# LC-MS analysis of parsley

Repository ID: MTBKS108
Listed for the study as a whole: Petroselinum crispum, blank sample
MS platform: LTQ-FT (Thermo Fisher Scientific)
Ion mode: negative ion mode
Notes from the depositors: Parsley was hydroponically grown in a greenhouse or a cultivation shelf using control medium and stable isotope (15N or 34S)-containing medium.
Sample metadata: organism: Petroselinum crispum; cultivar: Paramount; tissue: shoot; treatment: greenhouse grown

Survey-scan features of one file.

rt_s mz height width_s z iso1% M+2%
2969 1360.4466 2.8e4 12 1 29 -
2969 1107.2180 2.2e4 22 1 40 -
2971 855.2290 1.8e4 11 - - -
2974 637.1688 7.5e4 9 1 20 -
2974 919.3465 3.9e4 14 1 51 -
2974 526.1955 3.7e4 14 - - -
2974 1171.3738 3.4e4 15 1 64 -
2974 613.8884 2.8e4 20 - - -
2974 947.4500 2.7e4 13 1 56 -
2974 1329.8035 2.4e4 18 - - -
2974 736.6696 2.4e4 24 - - -
2976 593.1516 8.1e4 20 1 29 -
2976 575.1414 4.4e4 20 1 32 -
2976 1199.4781 1.9e4 11 1 58 -
2978 723.3839 7.0e4 13 1 27 -
2978 575.1988 6.0e4 13 1 28 -
2978 565.3233 3.6e4 13 1 22 -
2978 531.2090 3.4e4 13 - - -
2978 581.5886 2.6e4 16 - - -
2978 1005.7313 2.6e4 21 - - -
2978 533.2246 1.8e4 22 - - -
2980 577.2146 5.3e4 18 1 25 -
2980 989.2219 3.6e4 13 2 90 -
2980 519.3177 2.0e4 15 - - -
2982 1387.8064 4.3e4 9 2 95 -
2982 1372.3006 4.3e4 11 2 122 -
2982 1047.2258 3.5e4 9 2 70 -
2982 931.2519 2.8e4 13 - - -
2985 1032.2217 7.1e4 18 2 104 -
2985 651.1475 5.6e4 54 - - -
2985 591.1724 4.3e4 16 1 33 -
2985 581.5792 4.3e4 22 - - -
2985 526.1909 4.2e4 13 - - -
2985 765.3545 3.1e4 14 1 48 -
2985 480.4377 3.0e4 24 - - -
2985 1357.2972 2.9e4 7 2 100 -
2985 552.5018 2.3e4 20 - - -
2985 442.0030 2.0e4 20 - - -
2987 637.1777 7.7e4 15 - - -
2987 1415.8027 4.9e4 13 1 45 -
2987 675.2679 4.9e4 16 1 34 -
2987 1400.2966 4.9e4 16 2 127 -
2987 526.2199 2.8e4 32 - - -
2989 1443.2959 6.2e4 11 2 139 -
2989 736.6467 2.6e4 11 - - -
2989 1245.3738 2.0e4 14 1 38 -
2992 1428.2914 6.4e4 14 2 126 -
2992 661.2717 3.0e4 18 - - -
2992 613.9092 2.8e4 30 - - -
2992 147.0317 2.7e4 17 - - -
2992 649.3081 2.7e4 14 - - -
2992 552.5210 2.4e4 68 - - -
2994 521.2246 6.2e4 17 1 26 -
2994 1471.7903 5.8e4 11 1 41 -
2994 1017.2161 4.5e4 26 2 97 -
2994 735.1012 3.7e4 17 - - -
2994 1301.3646 2.9e4 13 1 72 -
2994 1247.2977 2.4e4 15 1 61 -
2994 692.1426 2.0e4 22 - - -
2994 442.0223 2.0e4 15 - - -
2994 675.7567 1.9e4 89 - - -
2996 650.0404 3.7e4 31 - - -
2996 1097.4087 3.7e4 19 1 64 -
2996 1385.7928 3.5e4 17 1 55 -
2996 480.4697 3.3e4 12 - - -
2996 552.5388 2.8e4 10 - - -
2996 850.0418 2.2e4 29 - - -
2996 1157.3592 2.2e4 10 - - -
2996 442.0319 2.0e4 19 - - -
2998 729.0977 6.0e4 19 1 32 -
2998 421.2084 5.3e4 14 1 24 -
2998 993.2894 4.0e4 17 1 59 -
2998 1193.3574 2.5e4 12 1 61 -
2998 1067.2434 1.9e4 8 2 139 -
3000 413.2186 4.4e4 17 - - -
3000 607.2041 4.3e4 14 1 31 -
3000 681.1578 4.3e4 23 1 24 -
3000 699.1677 3.7e4 10 2 52 -
3000 581.6210 3.3e4 14 - - -
3000 1107.3565 2.3e4 14 1 58 -
3000 839.3919 2.3e4 17 - - -
3000 1399.3435 2.2e4 12 1 69 -
3000 1024.2408 2.0e4 12 - - -
3000 1071.3573 1.9e4 12 - - -
3002 709.1990 9.2e4 14 1 33 7
3002 563.1412 4.4e4 45 1 30 -
3002 1313.3433 2.9e4 12 1 78 -
3002 545.1306 2.9e4 14 1 27 -
3002 1343.3537 2.5e4 12 1 70 -
3002 1031.3780 1.8e4 30 - - -
3004 777.2251 3.4e4 14 1 43 -
3004 747.2133 1.8e4 12 - - -
3006 767.4103 5.5e4 14 1 38 -
3006 1299.2916 5.1e4 47 1 78 29
3008 453.1044 1.9e4 19 - - -
3010 593.2820 4.3e4 15 - - -
3010 492.2173 2.2e4 48 - - -
3010 1005.4765 2.1e4 10 1 61 -
3010 607.3342 2.0e4 23 1 44 -
3012 445.2083 6.7e4 15 1 25 -
